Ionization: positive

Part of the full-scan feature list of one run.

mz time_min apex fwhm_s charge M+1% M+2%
128.953 8.64 3.5e1 46 - - -
149.937 8.64 1.8e1 12 - - -
125.965 8.65 3.7e1 45 - - -
117.933 8.65 1.5e1 9 - - -
112.518 8.65 8.1e0 11 - - -
101.563 8.65 4.1e0 7 - - -
140.994 8.67 5.2e1 15 - - -
178.991 8.67 2.4e1 34 - - -
124.961 8.67 1.3e1 6 - - -
335.061 8.69 1.7e1 6 - - -
108.516 8.69 1.7e1 33 - - -
387.175 8.71 3.3e1 8 - - -
252.862 8.71 1.5e1 7 - - -
153.131 8.71 1.4e1 15 - - -
265.866 8.71 1.3e1 5 - - -
313.901 8.71 1.2e1 11 - - -
159.966 8.72 2.3e1 45 - - -
116.969 8.72 2.0e1 9 - - -
418.216 8.74 8.1e0 5 - - -
236.935 8.74 6.1e0 9 - - -
244.890 8.76 1.6e1 6 - - -
183.926 8.76 1.2e1 8 - - -
156.969 8.77 1.9e1 9 - - -
266.897 8.77 7.6e0 9 - - -
201.009 8.77 7.1e0 10 - - -
182.962 8.79 3.4e1 12 - - -
442.745 8.79 6.4e0 10 - - -
109.967 8.81 2.4e1 12 - - -
119.960 8.81 2.2e1 16 - - -
100.803 8.81 5.0e0 8 - - -
142.965 8.83 2.3e1 10 - - -
245.879 8.83 2.0e1 8 - - -
267.895 8.83 2.0e1 7 - - -
102.506 8.83 1.5e1 5 - - -
302.855 8.83 1.2e1 10 - - -
103.963 8.83 1.0e1 26 - - -
295.883 8.84 1.5e1 10 - - -
128.033 8.84 1.0e1 31 - - -
114.966 8.86 4.1e1 17 - - -
124.958 8.88 2.0e1 24 - - -
158.003 8.88 1.6e1 26 - - -
106.907 8.88 1.0e1 17 - - -
375.843 8.88 4.1e0 9 - - -
185.924 8.89 2.6e1 54 - - -
181.929 8.89 1.7e1 9 - - -
189.927 8.89 1.5e1 12 - - -
155.969 8.89 1.3e1 13 - - -
100.322 8.89 1.0e1 12 - - -
112.959 8.91 4.3e1 82 - - -
110.978 8.91 1.5e1 15 - - -
118.962 8.91 1.3e1 32 - - -
248.870 8.91 7.6e0 10 - - -
278.901 8.91 7.1e0 7 - - -
243.883 8.93 5.7e1 62 - - -
185.983 8.93 3.1e1 18 - - -
102.956 8.93 1.5e1 5 - - -
211.432 8.93 7.1e0 9 - - -
187.925 8.94 4.0e1 39 - - -
118.964 8.94 1.2e1 32 - - -
161.965 8.94 7.1e0 6 - - -
102.507 8.96 2.2e1 32 - - -
306.890 8.96 1.7e1 19 - - -
111.517 8.96 1.3e1 17 - - -
149.025 8.98 1.2e1 9 - - -
236.936 8.98 8.1e0 6 - - -
100.958 9.00 3.1e1 37 - - -
119.957 9.00 2.0e1 33 - - -
178.992 9.00 1.8e1 10 - - -
111.976 9.00 1.6e1 9 - - -
161.965 9.00 7.1e0 6 - - -
245.879 9.05 1.7e1 12 - - -
172.973 9.06 3.2e1 14 - - -
194.995 9.06 1.8e1 7 - - -
106.074 9.06 1.8e1 7 - - -
515.066 9.06 1.8e1 5 - - -
127.039 9.06 1.5e1 9 - - -
443.094 9.06 1.3e1 7 - - -
177.050 9.06 9.1e0 7 - - -
100.158 9.06 9.1e0 10 - - -
299.873 9.06 8.5e0 6 - - -
129.052 9.06 8.1e0 8 - - -
543.028 9.08 1.9e1 12 - - -
149.934 9.08 1.7e1 12 - - -
119.048 9.08 1.6e1 14 - - -
876.280 9.08 1.6e1 6 - - -
877.271 9.08 1.5e1 4 - - -
155.005 9.08 1.5e1 11 - - -
593.013 9.08 1.0e1 9 - - -
409.162 9.10 4.4e1 6 - - -
184.925 9.10 2.5e1 23 - - -
135.965 9.10 2.4e1 8 - - -
109.969 9.10 2.1e1 21 - - -
291.030 9.10 7.1e0 6 - - -
244.014 9.11 1.2e1 10 - - -
147.936 9.13 2.6e1 8 - - -
108.906 9.13 8.1e0 13 - - -
425.131 9.18 2.7e1 16 - - -
237.007 9.18 2.7e1 14 - - -
178.990 9.18 2.4e1 26 - - -
117.934 9.18 1.5e1 9 - - -
149.024 9.18 1.4e1 16 - - -
224.046 9.18 7.1e0 7 - - -
482.101 9.20 5.3e1 12 - - -
471.242 9.20 4.4e1 7 - - -
295.073 9.20 4.4e1 6 - - -
589.023 9.20 3.5e1 12 - - -
385.165 9.20 3.4e1 7 - - -
415.638 9.20 3.4e1 11 - - -
608.209 9.20 3.4e1 5 - - -
223.049 9.20 3.3e1 10 - - -
513.064 9.20 3.2e1 7 - - -
366.040 9.20 2.5e1 11 - - -
251.021 9.20 2.3e1 11 - - -
590.017 9.20 2.0e1 15 - - -
509.061 9.20 1.9e1 6 - - -
248.013 9.20 1.5e1 10 - - -
514.057 9.20 1.5e1 9 - - -
129.055 9.20 1.4e1 9 - - -
517.059 9.20 1.4e1 7 - - -
253.011 9.20 1.3e1 7 - - -
196.988 9.20 1.2e1 13 - - -
321.041 9.22 4.8e1 9 - - -
515.054 9.22 3.7e1 10 - - -
102.091 9.22 3.1e1 14 - - -
356.100 9.22 2.9e1 14 - - -
512.056 9.22 2.7e1 14 - - -
268.121 9.22 2.7e1 6 - - -
876.291 9.22 2.6e1 6 - - -
293.034 9.22 2.3e1 7 - - -
263.091 9.22 2.3e1 12 - - -
545.016 9.22 1.4e1 12 - - -
239.889 9.22 1.3e1 16 - - -
362.044 9.22 9.1e0 11 - - -
202.985 9.23 4.7e1 14 - - -
591.027 9.23 3.5e1 8 - - -
492.097 9.23 3.2e1 14 - - -
135.970 9.23 2.3e1 10 - - -
468.225 9.23 2.2e1 9 - - -
455.219 9.23 1.4e1 15 - - -
297.078 9.25 1.8e1 14 - - -
100.423 9.25 6.7e0 11 - - -
113.015 9.27 1.8e1 18 - - -
265.874 9.27 1.5e1 8 - - -
142.957 9.27 1.3e1 7 - - -
195.996 9.27 1.0e1 11 - - -
288.290 9.28 4.7e1 13 - - -
110.976 9.28 1.6e1 14 - - -
109.972 9.28 1.4e1 12 - - -
185.925 9.30 2.1e1 5 - - -
260.885 9.30 1.1e1 9 - - -
301.852 9.30 1.1e1 7 - - -
201.009 9.30 8.1e0 6 - - -
128.955 9.32 2.9e1 10 - - -
116.963 9.32 1.5e1 7 - - -
149.937 9.34 1.8e1 6 - - -
108.517 9.34 1.3e1 13 - - -
277.177 9.35 4.1e1 14 - - -
114.965 9.35 3.5e1 28 - - -
267.888 9.35 1.3e1 9 - - -
100.861 9.35 6.1e0 8 - - -
135.972 9.37 2.8e1 14 - - -
100.960 9.39 2.6e1 7 - - -
155.004 9.39 1.9e1 8 - - -
111.969 9.39 1.4e1 17 - - -
100.077 9.39 8.3e0 9 - - -
142.991 9.40 2.6e1 15 - - -
244.887 9.40 1.6e1 12 - - -
270.880 9.40 7.3e0 7 - - -
185.927 9.42 2.4e1 6 - - -
301.858 9.42 1.3e1 8 - - -
102.955 9.42 1.0e1 14 - - -
101.096 9.42 7.3e0 22 - - -
299.072 9.42 7.1e0 10 - - -
187.924 9.44 3.2e1 10 - - -
184.923 9.44 2.7e1 15 - - -
159.969 9.44 1.7e1 8 - - -
313.901 9.44 1.2e1 6 - - -
101.934 9.44 6.1e0 12 - - -
297.084 9.45 2.1e1 30 - - -
258.881 9.47 1.9e1 8 - - -
126.969 9.47 1.3e1 8 - - -
256.910 9.47 1.1e1 11 - - -
241.884 9.49 4.6e1 44 - - -
189.928 9.49 2.0e1 55 - - -
178.992 9.49 1.9e1 12 - - -
124.958 9.49 1.6e1 22 - - -
149.932 9.49 1.3e1 8 - - -
215.884 9.49 7.1e0 9 - - -
291.888 9.51 1.9e1 6 - - -
103.964 9.51 1.7e1 16 - - -
110.012 9.51 5.9e0 5 - - -
137.965 9.52 5.0e1 72 - - -
329.000 9.52 1.6e1 8 - - -
114.075 9.52 1.0e1 12 - - -
149.020 9.52 9.7e0 17 - - -
252.860 9.52 7.4e0 5 - - -
439.739 9.52 5.1e0 12 - - -
327.011 9.54 1.5e1 10 - - -
130.966 9.56 3.0e1 31 - - -
101.072 9.56 1.7e1 12 - - -
